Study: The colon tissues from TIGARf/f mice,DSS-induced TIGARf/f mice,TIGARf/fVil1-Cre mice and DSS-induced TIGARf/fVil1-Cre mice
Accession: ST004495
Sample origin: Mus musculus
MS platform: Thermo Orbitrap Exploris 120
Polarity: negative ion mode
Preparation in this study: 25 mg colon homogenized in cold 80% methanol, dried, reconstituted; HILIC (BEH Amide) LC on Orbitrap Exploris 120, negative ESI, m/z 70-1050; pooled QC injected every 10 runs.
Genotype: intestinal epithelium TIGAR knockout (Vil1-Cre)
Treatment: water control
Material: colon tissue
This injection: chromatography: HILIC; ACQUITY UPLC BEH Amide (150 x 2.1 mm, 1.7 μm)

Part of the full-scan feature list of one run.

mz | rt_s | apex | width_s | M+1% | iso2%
199.007 | 50 | 4.6e5 | 2 | - | -
215.002 | 50 | 3.1e5 | 2 | - | -
335.060 | 50 | 3.0e5 | 2 | - | -
184.984 | 50 | 1.9e5 | 1 | - | -
462.205 | 50 | 1.6e5 | 2 | - | -
349.002 | 50 | 6.3e5 | 2 | 15 | -
534.262 | 50 | 2.2e5 | 3 | - | -
451.324 | 50 | 1.9e5 | 2 | - | -
122.025 | 50 | 1.4e5 | 3 | - | -
349.241 | 50 | 1.4e5 | 2 | - | -
119.017 | 50 | 4.5e5 | 43 | - | -
295.839 | 50 | 2.9e5 | 2 | - | -
503.229 | 50 | 2.5e5 | 1 | - | -
230.013 | 50 | 1.6e5 | 2 | - | -
293.841 | 50 | 1.6e5 | 1 | - | -
377.070 | 51 | 8.7e5 | 2 | 21 | -
661.439 | 51 | 7.7e5 | 2 | 46 | 14
355.191 | 51 | 5.0e5 | 2 | 23 | -
197.020 | 51 | 4.8e5 | 2 | - | -
245.012 | 51 | 4.7e5 | 2 | 11 | -
232.987 | 51 | 2.6e5 | 1 | - | -
365.236 | 51 | 2.2e5 | 1 | - | -
118.981 | 51 | 1.7e5 | 2 | - | -
403.213 | 51 | 1.6e5 | 2 | - | -
307.195 | 51 | 1.4e5 | 1 | - | -
378.156 | 52 | 7.3e5 | 1 | - | -
365.033 | 52 | 1.9e5 | 2 | - | -
335.023 | 52 | 1.5e5 | 3 | - | -
366.028 | 52 | 5.5e5 | 2 | - | -
419.208 | 52 | 2.9e5 | 1 | - | -
457.184 | 52 | 2.5e5 | 2 | - | -
93.035 | 52 | 1.1e6 | 1 | - | -
279.163 | 52 | 1.0e6 | 2 | - | -
257.969 | 52 | 3.3e5 | 2 | - | -
137.967 | 52 | 1.9e5 | 1 | - | -
323.190 | 52 | 7.3e5 | 2 | - | -
637.288 | 52 | 6.3e5 | 2 | 25 | -
281.013 | 52 | 3.1e5 | 2 | - | -
719.292 | 52 | 2.1e5 | 1 | - | -
458.257 | 52 | 2.1e5 | 1 | - | -
